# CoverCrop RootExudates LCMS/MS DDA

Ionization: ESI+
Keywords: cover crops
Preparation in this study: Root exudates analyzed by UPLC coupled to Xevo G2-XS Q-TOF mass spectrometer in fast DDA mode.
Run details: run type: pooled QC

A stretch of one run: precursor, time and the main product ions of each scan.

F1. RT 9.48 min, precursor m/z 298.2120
mz,intensity
69.0680,7
81.0712,9
85.0001,8
85.0295,9
112.0405,7
113.0248,100
114.0291,4
124.0751,5
124.1300,8
128.0633,5
153.1361,6
155.0901,5
163.1180,6
182.1132,5
187.1151,6
197.1374,5
221.0877,5
254.1830,4
265.1497,11
281.0649,5
281.1230,7

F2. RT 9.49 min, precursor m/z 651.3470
mz,intensity
109.1073,69
111.1041,50
123.0438,35
161.1328,32
165.1014,41
179.1096,46
249.1852,74
268.1477,33
289.1904,43
355.2364,40
373.2434,43
396.1755,42
417.1948,54
541.6241,33
563.3326,54
583.4075,54
610.2476,47
633.3800,51
634.3479,44
637.4961,40
642.3812,48
651.3419,100

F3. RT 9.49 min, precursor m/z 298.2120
mz,intensity
67.0543,9
83.0855,9
93.0714,9
105.0383,11
112.0406,9
113.0221,100
113.0288,57
120.1002,25
131.0865,10
145.1114,14
161.1008,11
170.0587,10
171.0757,36
174.8639,15
175.1184,15
203.1741,11
238.1593,9
242.1926,9
253.0881,12
258.1838,13
266.1080,30
280.2122,17

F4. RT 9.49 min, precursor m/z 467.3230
mz,intensity
87.0469,62
89.0617,40
109.0250,44
123.0386,35
133.0916,35
146.1003,33
160.1035,56
183.1052,31
213.1214,36
221.1429,30
230.1220,30
255.1793,46
261.1563,43
263.2064,33
267.1635,36
273.1936,33
277.1012,32
310.1537,74
343.3008,33
382.1483,51
427.1845,43
427.2103,100

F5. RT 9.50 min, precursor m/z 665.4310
mz,intensity
127.1114,45
190.1392,34
191.1091,45
323.2462,100
353.2010,57
355.1394,38
363.2136,41
387.2232,62
400.1282,63
446.2273,45
453.3077,42
475.2730,34
507.3089,34
543.9341,36
547.2984,42
565.2872,39
573.3679,41
576.2474,41
595.2789,41
623.4877,51
630.3247,38
647.3630,39

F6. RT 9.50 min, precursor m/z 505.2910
mz,intensity
119.0487,33
129.0626,37
180.1057,65
191.1410,41
204.1448,41
290.1883,33
307.9248,61
341.1387,64
349.2547,74
349.2961,34
352.9473,40
392.8352,33
400.9806,36
402.3110,46
424.1420,100
425.0600,45
444.3411,42
447.2746,50
447.2921,50
449.3721,37
460.2592,41
488.2498,38

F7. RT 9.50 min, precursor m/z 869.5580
mz,intensity
215.1015,50
275.1674,55
327.1523,57
339.1769,57
373.1267,80
463.8557,77
557.5277,45
559.2933,63
585.2795,100
691.2877,60
710.3693,45
712.3775,45
730.4301,47
731.6229,63
733.3642,68
743.3959,68
744.3984,53
802.9434,75
807.6039,50
824.3862,50
839.9979,55
852.7831,48

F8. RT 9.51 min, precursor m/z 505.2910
mz,intensity
109.0983,43
124.0778,50
135.0753,26
140.0698,48
160.0858,66
233.1100,30
235.1419,34
276.1738,39
294.1463,27
303.2217,26
307.1287,29
329.1521,34
335.2746,36
341.1373,60
358.2765,26
407.2533,35
418.3286,27
423.1415,42
454.2178,31
460.2603,48
461.3542,92
505.2889,100

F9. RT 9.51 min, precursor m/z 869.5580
mz,intensity
280.2229,63
314.6848,88
326.2173,77
336.1572,81
371.2164,56
373.1329,86
563.3376,95
591.7704,70
599.1814,58
683.0060,65
690.7767,81
691.3186,100
723.3187,77
772.1414,60
780.8610,65
782.5296,58
793.4912,63
826.4075,60
833.9442,98
839.4959,63
853.1279,58
854.3652,58

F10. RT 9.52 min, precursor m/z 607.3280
mz,intensity
157.1081,52
194.0809,35
204.1502,82
248.1644,35
249.0608,38
277.1275,49
284.1657,46
319.2692,54
330.7957,72
367.1935,67
379.2894,59
401.1875,46
404.1796,80
433.2424,38
440.2747,43
494.6685,37
518.2646,49
547.2704,38
566.9646,42
569.2175,38
571.6401,53
607.3351,100

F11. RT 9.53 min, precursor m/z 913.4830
mz,intensity
95.0476,4
101.0158,2
361.2471,4
563.3796,2
583.6511,2
613.4275,2
631.0037,2
661.2172,1
714.3654,1
716.3495,2
725.3779,2
733.0105,2
757.8896,7
764.7197,3
822.2332,2
831.9799,2
846.5089,3
849.4521,2
868.4243,2
869.3188,2
877.4670,2
913.4818,100

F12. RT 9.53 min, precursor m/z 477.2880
mz,intensity
136.1177,21
170.1286,76
171.0812,40
185.0482,21
221.1376,24
222.0797,21
237.0796,22
237.1924,23
241.1861,34
319.1999,22
347.2249,23
363.2540,22
366.3077,28
375.2976,26
395.1505,30
419.2772,26
421.2307,23
431.3049,100
438.1707,32
445.3151,29
459.3577,40
477.2932,48

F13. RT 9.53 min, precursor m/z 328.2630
mz,intensity
122.0975,36
131.0884,47
138.0621,34
143.0913,39
159.1252,55
161.0919,67
173.0560,60
173.0793,39
173.1351,100
175.0715,46
187.0957,54
189.0771,54
192.1066,43
206.1766,45
227.8744,34
235.1837,67
254.0991,34
293.1708,55
301.1416,34
310.2662,39
312.1775,34
326.2833,47

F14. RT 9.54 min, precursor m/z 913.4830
mz,intensity
530.2872,2
579.3271,2
616.2252,2
632.3027,2
641.2856,5
642.8651,3
692.0111,2
697.4225,3
705.3670,2
766.7512,2
795.4180,2
807.3474,2
824.9261,2
833.2595,2
834.4257,2
838.4051,3
868.4800,2
892.3886,2
895.3375,3
895.4800,2
896.3822,3
913.4753,100

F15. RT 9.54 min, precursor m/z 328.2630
mz,intensity
131.0856,37
149.0848,34
150.1012,32
156.0946,27
160.9035,32
184.1160,38
191.1110,28
204.1781,39
216.1433,28
229.1887,38
235.1688,32
236.1118,67
237.1264,39
247.2504,33
251.1447,41
254.2151,30
263.1148,36
286.1872,27
287.1382,100
301.0738,28
310.2611,73
310.9746,35

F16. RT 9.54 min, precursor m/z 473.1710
mz,intensity
351.1298,100
351.1445,35

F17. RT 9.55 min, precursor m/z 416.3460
mz,intensity
114.0974,6
132.1028,80
133.1048,5
150.1120,5
311.2955,100
312.2959,10
381.1843,6

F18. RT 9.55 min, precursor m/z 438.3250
mz,intensity
107.0843,4
130.0879,4
132.1011,8
141.0761,7
211.0994,5
357.1481,100
358.1542,5

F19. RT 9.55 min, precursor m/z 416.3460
mz,intensity
132.1030,58
132.1108,13
213.0719,4
311.2977,100
312.3107,10
327.1402,4
334.8585,8
381.1850,33
381.2053,13

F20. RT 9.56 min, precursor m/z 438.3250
mz,intensity
132.1058,8
357.1485,100

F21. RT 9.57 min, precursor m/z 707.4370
mz,intensity
95.0527,38
123.1150,42
157.1061,56
265.1656,79
295.1699,86
319.2090,59
330.2064,42
363.2868,59
383.1636,38
396.2508,45
468.3717,82
516.2949,72
528.8051,92
571.2769,59
607.2083,42
635.7263,100
641.3033,42
662.3704,59
684.9525,49
694.7715,50
696.7298,46
697.9407,46

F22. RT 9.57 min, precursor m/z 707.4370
mz,intensity
151.1491,36
215.0903,38
219.1878,79
222.0870,51
306.1390,37
326.1422,49
358.2717,39
372.1502,37
427.3669,33
445.3246,57
465.2629,39
479.2646,36
513.3342,33
553.1406,39
575.7330,33
579.3583,100
589.2886,79
597.2726,46
613.3389,60
689.4680,35
690.3398,36
700.3705,32

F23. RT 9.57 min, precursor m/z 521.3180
mz,intensity
89.0661,62
164.0717,26
187.1480,35
266.1349,29
283.2705,40
299.2164,37
318.1449,28
321.2371,26
324.2676,34
331.1558,30
361.2724,25
372.2700,40
376.3390,29
378.9155,100
399.0940,45
431.3216,49
440.1439,49
460.3525,26
461.2551,27
461.3047,33
468.8958,37
521.3112,61

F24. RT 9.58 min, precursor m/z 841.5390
mz,intensity
157.0457,3
170.0795,3
207.0664,3
328.1045,4
337.8143,4
387.1756,4
429.2268,3
452.3661,6
539.2714,3
580.3016,3
624.4219,4
644.3630,4
652.3436,3
670.7885,6
675.2501,12
676.3998,4
728.2109,4
736.2152,4
777.3867,4
824.4455,4
829.7499,4
841.5494,100

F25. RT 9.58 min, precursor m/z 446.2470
mz,intensity
141.1183,29
147.0874,21
175.0829,17
196.1730,17
207.0337,48
207.0459,27
208.1026,19
217.1256,57
218.1127,15
245.1211,27
245.1673,21
249.7688,23
256.1835,39
260.2506,20
263.1642,100
277.1367,19
277.1487,17
295.1926,23
323.1835,59
341.0200,61
387.2551,19
429.2639,30

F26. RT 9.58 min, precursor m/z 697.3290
mz,intensity
139.1186,22
145.1025,30
147.0495,23
210.0887,100
215.1401,26
259.0566,24
279.1527,22
295.1032,37
381.1375,30
415.6947,21
434.2115,44
457.9116,21
479.2520,33
483.1994,27
530.1086,23
534.0797,24
540.1973,52
564.3491,21
581.4833,25
583.2784,28
656.0443,30
661.3129,50

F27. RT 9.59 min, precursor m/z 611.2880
mz,intensity
113.1122,42
224.1155,50
240.8647,42
261.1123,36
279.2451,100
283.1478,45
353.2159,73
360.1836,42
437.1743,92
440.1053,63
512.7307,65
520.3215,47
524.3424,54
527.1646,57
555.2017,72
571.2476,53
573.6780,62
580.7518,54
594.4197,38
595.3203,57
597.7089,41
603.8483,45

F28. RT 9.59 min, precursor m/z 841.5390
mz,intensity
217.1556,5
251.1306,5
295.1478,5
337.1787,5
346.9094,6
362.1483,8
402.2029,5
514.1187,6
554.3177,9
556.9388,6
647.9539,5
661.8469,7
713.4743,5
749.6195,6
761.7369,8
767.5164,6
797.6742,9
801.2244,5
823.5184,6
824.4229,10
824.4475,5
841.5457,100

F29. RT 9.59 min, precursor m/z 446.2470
mz,intensity
182.0732,28
207.0334,67
209.1019,44
217.1281,72
217.1394,59
225.1003,26
234.1361,29
249.1523,57
263.1670,26
267.1950,27
291.1640,89
291.2115,73
333.2060,41
333.2402,35
365.1350,41
375.2328,53
386.3219,31
392.2640,31
411.7398,26
418.3375,31
429.2546,100
429.2965,45

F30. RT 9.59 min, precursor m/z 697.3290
mz,intensity
210.0778,100
211.0824,51
211.0946,69
221.1282,91
253.1464,73
291.1599,66
355.0777,47
357.2455,82
450.2382,80
467.3052,91
493.3818,58
546.2993,53
549.2203,56
553.7777,67
589.2936,49
591.7922,62
598.1638,62
615.3051,87
641.2953,56
661.5134,64
674.2824,60
689.8920,51

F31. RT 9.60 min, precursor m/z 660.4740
mz,intensity
85.1063,5
87.0432,5
89.0592,27
117.0897,6
133.0861,100
141.1616,8
177.1140,36
221.1401,13
235.8773,6
265.1706,11
503.3108,18
504.3210,4
643.4711,23

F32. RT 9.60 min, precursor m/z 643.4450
mz,intensity
89.0170,11
89.0594,61
99.1189,14
131.0716,13
133.0865,100
145.0671,8
177.1116,39
192.1374,10
221.1477,17
255.1351,12
275.1172,8
321.2541,10
412.7982,9
440.1672,11
442.1325,13
446.2527,9
477.7289,10
503.3156,15
580.8417,9
590.3716,10
590.8137,12
626.5656,9

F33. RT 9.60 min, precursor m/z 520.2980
mz,intensity
147.0635,19
159.1200,19
164.0708,33
191.0806,34
258.1874,26
273.1461,33
276.2057,40
295.1533,54
319.2403,44
335.2309,22
351.1311,28
365.1165,22
379.2676,19
382.7388,19
402.3795,21
415.3166,28
417.3293,25
457.2374,19
464.2433,32
475.3081,39
479.0885,37
520.3012,100

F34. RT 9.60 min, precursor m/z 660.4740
mz,intensity
85.1032,6
87.0451,5
89.0616,52
117.0922,5
133.0855,100
135.1042,4
141.1610,6
175.1092,4
177.1125,39
178.1118,7
221.1354,9
265.1594,4
273.2488,6
503.3115,21
555.4290,5
643.4698,25
644.4639,5
660.4733,10

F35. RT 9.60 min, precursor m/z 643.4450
mz,intensity
71.0849,13
85.1005,11
87.0517,14
89.0567,21
131.0713,12
133.0876,100
141.1592,15
167.1128,14
177.1162,27
221.1436,21
239.1471,9
261.0808,10
263.1234,10
273.2257,8
280.1628,9
285.1595,13
321.1955,9
355.6932,8
447.2912,17
463.2551,9
531.2521,14
589.4187,14

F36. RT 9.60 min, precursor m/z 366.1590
mz,intensity
67.0563,40
85.1001,24
93.0342,24
109.1079,95
112.1006,25
112.1102,55
112.1149,100
128.0368,46
156.0933,24
163.0367,23
193.1285,66
235.1590,24
243.1447,24
253.0861,25
292.1111,29
292.2030,26
303.2196,29
309.1731,63
321.2911,32
348.3099,33
349.2867,24
350.2865,27

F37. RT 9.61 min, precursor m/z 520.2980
mz,intensity
112.1153,46
122.0697,40
122.0942,44
133.0844,43
176.1310,73
192.0791,48
212.1599,75
220.1321,59
249.1008,44
281.1650,44
295.1992,75
301.0735,78
323.1589,48
330.1707,43
402.1255,63
419.3551,54
451.2576,44
475.2961,41
496.1747,52
506.0081,97
510.4624,71
513.7150,100

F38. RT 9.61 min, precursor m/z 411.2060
mz,intensity
107.0641,7
107.0718,9
117.0735,10
132.0779,9
145.0937,9
157.1099,14
175.1125,13
177.1705,7
194.1137,50
213.1648,7
225.0781,7
241.1658,10
242.1555,8
259.0714,7
275.1741,7
305.1871,8
322.1060,9
371.1596,100
371.1800,59
375.2157,7
391.2737,10
397.3081,8

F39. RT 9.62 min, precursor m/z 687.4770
mz,intensity
85.1000,12
89.0627,100
133.0874,92
141.1694,10
159.1240,17
177.1077,14
177.1144,43
221.1458,9
233.0704,15
238.0459,11
273.2453,16
294.9656,12
308.1191,14
309.2056,11
413.6708,10
495.1268,12
507.3205,11
594.2452,9
619.3721,9
646.3360,13
674.5365,10
678.8254,12

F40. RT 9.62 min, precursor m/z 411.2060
mz,intensity
79.0598,6
94.0577,4
94.0628,10
95.0876,6
112.0873,5
137.0500,5
137.1045,5
181.1068,5
194.1128,27
195.1293,8
224.1553,5
228.1495,5
238.1307,4
241.1622,5
257.1187,5
269.1582,4
271.1657,10
293.1760,7
371.1641,100
383.2228,10
403.3035,5
411.2079,14

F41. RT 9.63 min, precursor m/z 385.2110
mz,intensity
89.0630,18
105.0703,32
144.0771,31
174.0677,16
177.1536,16
203.0774,31
219.1351,17
233.0692,24
243.1870,19
277.1046,21
281.8227,39
283.2548,17
283.2726,100
293.1447,19
315.1489,23
315.1593,63
345.2505,22
353.1051,16
360.1325,20
363.2225,24
363.7111,17
363.7212,29

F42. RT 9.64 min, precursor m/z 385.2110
mz,intensity
102.0892,32
102.0965,25
109.1061,36
152.0591,25
177.1132,48
191.1185,79
204.0853,24
207.1079,22
233.0711,65
262.1222,22
265.1648,25
270.1542,23
277.1057,30
303.2757,30
304.3125,39
311.2932,100
344.1368,27
345.1590,46
363.2133,24
363.2298,51
363.7194,44
368.2638,33

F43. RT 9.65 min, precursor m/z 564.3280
mz,intensity
80.0549,51
124.1260,100
156.0996,48
168.0459,46
180.1068,38
221.1326,40
223.1475,42
245.1250,42
295.1633,37
336.1488,51
371.1479,43
391.3213,37
441.7929,68
444.2564,54
465.1936,37
467.2784,49
485.2886,60
492.4632,66
520.3373,46
523.2255,85
542.3141,43
548.3301,40

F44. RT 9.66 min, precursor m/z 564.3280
mz,intensity
123.0839,44
133.0860,75
134.0929,47
169.0379,49
174.1489,53
205.1229,73
223.1396,56
277.1864,66
312.1762,47
338.0793,44
357.1268,53
441.7945,100
461.0038,59
465.3587,49
475.2639,44
477.4610,59
483.0551,64
497.0024,61
497.1484,47
530.5852,46
547.3026,59
556.8720,83

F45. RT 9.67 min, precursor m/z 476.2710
mz,intensity
177.0590,50
251.1695,35
417.3112,35
419.2686,35
427.8522,100
458.3358,50
459.2756,40
459.3088,49

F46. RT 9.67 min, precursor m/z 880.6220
mz,intensity
89.0609,5
89.0679,3
114.0690,2
133.0823,8
133.0888,6
141.1593,2
161.1213,3
177.1105,7
180.0861,2
265.1651,5
273.2382,4
353.2242,2
397.2424,2
449.3691,2
460.1459,2
621.3063,2
723.4370,3
863.5485,3
863.5995,16
864.5864,4
864.6176,6
880.6214,100

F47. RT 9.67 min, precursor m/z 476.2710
mz,intensity
315.7545,100
415.3278,95

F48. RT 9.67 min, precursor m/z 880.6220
mz,intensity
117.0932,2
133.0859,12
141.1650,3
161.1137,2
161.1216,1
175.0934,2
176.1048,3
177.1114,6
178.1181,2
219.1284,2
221.1315,2
221.1441,4
265.1627,2
273.2385,2
273.2485,2
309.1934,4
398.2400,1
723.4512,3
863.2435,1
863.6030,14
864.6162,10
880.6212,100

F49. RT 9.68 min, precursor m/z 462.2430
mz,intensity
80.0606,75
87.0465,45
89.0642,100
102.0629,38
124.0766,60
133.0862,44
153.0670,30
160.9988,33
168.1042,30
177.1163,56
279.1619,43
292.1855,43
293.1826,53
305.1846,34
305.9153,46
320.1638,63
337.1904,36
374.2830,35
385.2821,42
405.2657,45
416.3922,40
419.1698,34

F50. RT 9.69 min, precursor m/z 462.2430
mz,intensity
102.0726,23
133.0811,25
133.0898,100
210.0990,19
261.0429,15
266.1241,37
267.1555,21
296.3466,45
320.1780,29
330.1568,23
345.2547,21
366.1954,34
400.3197,16
401.1935,19
402.3300,15
403.2909,23
404.2796,24
405.2968,17
421.2044,17
435.1464,22
445.2910,18
445.3088,27

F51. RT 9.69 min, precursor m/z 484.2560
mz,intensity
80.0538,41
89.0605,50
96.1027,27
102.0676,100
107.0930,31
124.0808,35
133.0860,26
135.0943,31
152.0959,35
155.1003,25
189.0500,52
231.0778,33
287.1693,46
291.1902,61
313.2791,37
319.2020,37
324.6713,45
333.2024,35
423.7655,26
440.2568,26
462.2534,30
462.2761,81

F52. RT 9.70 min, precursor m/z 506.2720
mz,intensity
89.0585,52
89.0652,38
102.0786,20
133.0864,68
141.0956,22
184.0624,22
208.9573,27
209.0921,22
261.0892,20
265.1161,26
299.0351,43
341.0898,20
383.1209,28
421.3055,24
424.1494,100
440.2517,25
445.3757,24
447.2927,23
462.2642,64
484.2658,25
484.2837,24
499.2857,22

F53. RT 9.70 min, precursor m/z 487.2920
mz,intensity
89.0567,7
89.0611,16
89.0687,6
133.0813,9
133.0864,8
136.0909,5
144.0759,14
144.0835,11
164.0794,4
261.1846,6
270.0517,5
277.9988,5
351.1729,4
357.2579,6
365.1449,100
377.2112,4
383.2138,4
390.1244,4
406.2075,6
417.2312,7
427.2069,10
487.2949,22

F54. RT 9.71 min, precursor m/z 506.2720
mz,intensity
79.0620,34
87.0506,24
89.0622,100
102.0664,41
133.0876,70
139.0448,24
177.1076,52
205.1262,28
353.2314,23
362.2370,28
383.1269,37
419.3506,25
424.1379,59
424.1638,33
425.1401,52
429.2756,25
449.3318,29
462.7863,33
484.2811,42
484.7876,42
485.0173,22
498.2644,40

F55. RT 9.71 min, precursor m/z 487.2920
mz,intensity
89.0600,18
127.0701,15
133.0820,12
133.0898,36
153.0252,15
161.0635,10
221.1429,13
224.0471,9
265.1563,7
265.7233,8
285.0912,15
289.1752,12
312.3155,12
333.1949,11
337.2096,17
365.1407,100
365.1562,72
366.1486,11
392.1288,8
446.1762,7
469.3362,9
487.2900,43

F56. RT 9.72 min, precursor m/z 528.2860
mz,intensity
89.0616,96
102.0755,52
121.0971,32
124.0756,25
133.0876,100
155.1068,69
177.1045,30
183.0650,24
191.0254,44
210.0787,31
261.1194,24
290.1436,27
311.1298,33
365.1464,94
373.1796,27
389.2037,27
392.8167,27
450.7581,31
491.3163,26
506.2825,30
506.7956,30
528.2906,72

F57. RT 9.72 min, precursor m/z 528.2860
mz,intensity
80.0536,17
89.0559,16
89.0630,70
102.0742,30
133.0856,100
146.0919,19
146.1020,13
155.1014,13
177.1062,15
219.1295,13
258.1745,31
296.1089,23
297.0986,17
316.2619,13
348.1053,13
365.1414,52
395.0892,12
406.1758,24
467.5393,18
484.2825,22
498.8328,35
510.2799,13

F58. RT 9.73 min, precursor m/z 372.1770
mz,intensity
135.0023,7
140.0036,19
159.1201,14
163.0047,15
172.0110,100
173.0098,34
200.0488,8
204.0210,56
205.0246,11
211.0340,8
249.1252,16
249.1347,14
259.1157,9
263.1633,11
264.9724,9
281.1534,7
293.1035,9
327.1355,9
335.1531,10
339.1646,10
349.0833,15
357.0840,7

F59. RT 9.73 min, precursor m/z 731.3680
mz,intensity
371.1647,17
383.2041,100
384.2088,10

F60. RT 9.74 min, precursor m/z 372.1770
mz,intensity
109.0159,17
123.0835,10
140.0004,10
140.0089,11
147.9951,11
163.0148,17
172.0107,100
173.0165,11
174.0148,21
200.0412,23
204.0164,45
232.0479,21
241.0439,16
247.0080,14
249.1254,29
263.1033,11
291.0829,15
293.0889,16
303.0234,13
319.0689,18
321.0788,14
331.1091,11

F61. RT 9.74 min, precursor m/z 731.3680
mz,intensity
371.1621,22
383.2038,100
384.2077,12

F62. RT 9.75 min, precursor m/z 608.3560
mz,intensity
133.0867,100

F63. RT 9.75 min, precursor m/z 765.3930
mz,intensity
179.0661,5
211.0921,5
289.1038,28
289.1159,37
289.1392,6
290.1075,6
331.1093,12
371.1581,6
383.2158,8
405.1869,100
406.1723,20
406.1872,7
406.2056,8
418.3142,8
603.8450,6
691.3122,6
708.2806,5
725.3383,31
725.3655,97
730.6570,7
751.0197,6
765.3872,7
